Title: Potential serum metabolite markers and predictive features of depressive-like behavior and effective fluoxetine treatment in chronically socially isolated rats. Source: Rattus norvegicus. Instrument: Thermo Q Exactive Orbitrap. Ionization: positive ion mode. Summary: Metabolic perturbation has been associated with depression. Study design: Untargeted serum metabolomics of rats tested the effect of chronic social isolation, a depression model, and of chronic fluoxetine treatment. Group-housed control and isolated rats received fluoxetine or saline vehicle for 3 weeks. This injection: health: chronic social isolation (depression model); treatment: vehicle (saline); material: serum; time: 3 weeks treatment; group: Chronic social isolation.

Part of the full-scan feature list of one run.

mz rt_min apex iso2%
332.243 7.61 4.5e5 -
337.273 7.61 3.9e5 -
184.133 7.61 2.7e5 -
183.112 7.61 2.7e5 -
190.143 7.61 2.6e5 -
287.236 7.61 2.5e5 -
195.122 7.61 1.9e5 -
194.117 7.61 1.7e5 -
790.557 7.61 1.3e5 -
162.058 7.61 1.2e5 -
169.097 7.61 1.1e5 -
98.984 7.61 1.1e5 -
180.102 7.61 1.1e5 -
210.112 7.61 9.6e4 -
154.086 7.61 9.5e4 -
263.236 7.61 8.7e4 -
80.049 7.61 8.2e4 -
138.091 7.61 8.1e4 -
114.055 7.61 8.0e4 -
481.231 7.61 8.0e4 -
155.010 7.61 7.2e4 -
437.266 7.61 6.6e4 -
182.009 7.61 6.5e4 -
260.112 7.61 5.8e4 -
110.060 7.61 5.0e4 -
117.074 7.61 4.9e4 -
137.998 7.61 4.8e4 -
168.123 7.61 4.7e4 -
500.275 7.61 4.5e4 -
144.138 7.61 4.5e4 -
421.270 7.61 4.5e4 -
74.096 7.67 1.1e6 -
120.081 7.67 7.1e5 -
130.159 7.67 5.1e5 -
156.065 7.67 4.5e5 -
200.128 7.67 3.8e5 -
123.085 7.67 3.1e5 -
127.086 7.67 2.8e5 -
158.154 7.67 2.6e5 -
393.239 7.67 2.4e5 -
114.091 7.67 2.4e5 -
562.342 7.67 2.3e5 -
171.149 7.67 2.0e5 -
141.113 7.67 2.0e5 -
302.195 7.67 2.0e5 -
428.276 7.67 1.6e5 -
124.039 7.67 1.3e5 -
131.533 7.67 1.3e5 -
140.010 7.67 1.3e5 -
150.055 7.67 1.1e5 -
129.102 7.67 1.1e5 -
457.233 7.67 1.1e5 -
152.070 7.67 1.0e5 -
256.299 7.67 9.9e4 -
139.050 7.67 9.5e4 -
180.065 7.67 8.9e4 -
83.082 7.67 8.8e4 -
145.049 7.67 8.0e4 -
119.089 7.67 7.9e4 -
172.133 7.67 7.9e4 -
226.107 7.67 6.7e4 -
240.106 7.67 6.3e4 -
181.097 7.67 5.9e4 -
82.053 7.67 5.7e4 -
165.102 7.67 5.4e4 -
269.226 7.67 5.1e4 -
178.086 7.67 4.9e4 -
239.148 7.67 4.1e4 -
204.086 7.72 1.7e6 -
269.095 7.72 1.6e6 -
110.020 7.72 1.3e6 -
222.097 7.72 1.1e6 -
362.216 7.72 1.0e6 -
186.076 7.72 1.0e6 -
123.055 7.72 7.7e5 -
128.070 7.72 7.7e5 -
138.055 7.72 6.7e5 -
144.065 7.72 6.0e5 -
88.039 7.72 5.8e5 -
156.102 7.72 5.5e5 -
257.932 7.72 2.6e5 -
259.930 7.72 2.5e5 -
168.065 7.72 2.1e5 -
122.027 7.72 1.6e5 -
94.065 7.72 1.3e5 -
218.903 7.72 1.2e5 -
216.905 7.72 1.1e5 -
89.506 7.72 1.1e5 -
109.022 7.72 9.2e4 -
126.066 7.72 9.2e4 -
142.086 7.72 7.8e4 -
111.055 7.72 7.2e4 -
195.113 7.72 6.5e4 -
205.017 7.72 6.4e4 -
96.044 7.72 6.0e4 -
100.072 7.72 5.4e4 -
71.013 7.72 3.1e4 -
73.076 7.78 5.5e5 -
311.159 7.78 3.3e5 -
141.102 7.78 2.7e5 -
264.126 7.78 2.4e5 -
429.372 7.78 1.0e5 -
112.075 7.78 7.9e4 -
160.097 7.78 7.4e4 -
201.087 7.78 6.5e4 -
133.061 7.78 6.0e4 -
118.086 7.83 1.6e6 -
130.122 7.83 1.5e6 -
181.108 7.83 1.3e6 -
176.074 7.83 1.3e6 -
231.170 7.83 1.1e6 -
361.273 7.83 5.1e5 -
130.086 7.83 4.8e5 -
256.117 7.83 4.6e5 -
102.128 7.83 4.1e5 -
188.128 7.83 4.0e5 -
304.175 7.83 2.7e5 -
158.117 7.83 2.3e5 -
330.227 7.83 1.6e5 -
146.060 7.83 1.0e5 -
584.856 7.83 8.5e4 -
151.096 7.83 7.9e4 -
60.056 7.83 7.7e4 -
125.107 7.83 7.3e4 -
171.138 7.83 6.6e4 -
111.091 7.83 3.8e4 -
263.095 7.89 1.5e6 -
367.149 7.89 7.7e5 -
283.110 7.89 5.3e5 -
169.977 7.89 5.3e4 -
93.045 7.89 5.0e4 -
92.110 7.89 4.3e4 -
341.304 7.94 1.2e6 -
528.308 7.94 1.0e6 -
304.211 7.94 7.7e5 -
530.324 7.94 7.4e5 -
240.231 7.94 6.0e5 -
339.288 7.94 2.9e5 -
143.118 7.94 2.8e5 -
129.138 7.94 2.7e5 -
157.133 7.94 2.7e5 -
218.118 7.94 2.6e5 -
510.354 7.94 1.9e5 -
159.112 7.94 1.6e5 -
211.107 7.94 1.1e5 -
110.522 7.94 1.0e5 -
111.020 7.94 1.0e5 -
106.052 7.94 7.1e4 -
318.190 7.94 4.8e4 -
84.057 8.00 1.6e6 -
583.323 8.00 1.5e6 -
85.028 8.00 1.4e6 -
219.136 8.00 1.2e6 -
144.102 8.00 1.2e6 -
601.333 8.00 1.1e6 -
102.066 8.00 1.1e6 -
313.273 8.00 1.1e6 -
211.118 8.00 8.3e5 -
506.323 8.00 7.5e5 -
159.065 8.00 6.5e5 -
496.338 8.00 5.9e5 -
508.339 8.00 5.5e5 -
603.291 8.00 5.2e5 -
638.328 8.00 4.5e5 -
267.170 8.00 4.1e5 -
618.359 8.00 3.5e5 -
101.071 8.00 3.2e5 -
67.042 8.00 2.9e5 -
621.302 8.00 2.8e5 -
196.097 8.00 2.6e5 -
126.055 8.00 2.4e5 -
162.055 8.00 2.0e5 -
566.436 8.00 2.0e5 -
100.111 8.00 1.8e5 -
494.324 8.00 1.3e5 -
79.042 8.00 7.2e4 -
76.039 8.00 6.7e4 -
145.985 8.00 6.6e4 -
212.149 8.00 6.5e4 -
124.100 8.00 6.5e4 -
123.080 8.00 4.5e4 -
100.039 8.00 4.4e4 -
120.081 8.05 1.3e6 -
468.308 8.05 1.3e6 -
146.117 8.05 1.2e6 -
138.055 8.05 2.8e5 -
584.355 8.05 1.8e5 -
288.180 8.05 1.7e5 -
500.275 8.05 1.5e5 -
83.073 8.05 7.1e4 -
83.076 8.05 6.0e4 -
118.086 8.11 1.4e6 -
452.276 8.11 7.1e5 -
573.302 8.11 3.7e5 -
174.126 8.11 3.6e5 -
328.211 8.11 2.9e5 -
155.118 8.11 1.8e5 -
139.988 8.11 1.8e5 -
276.017 8.11 1.6e5 -
184.985 8.11 1.2e5 -
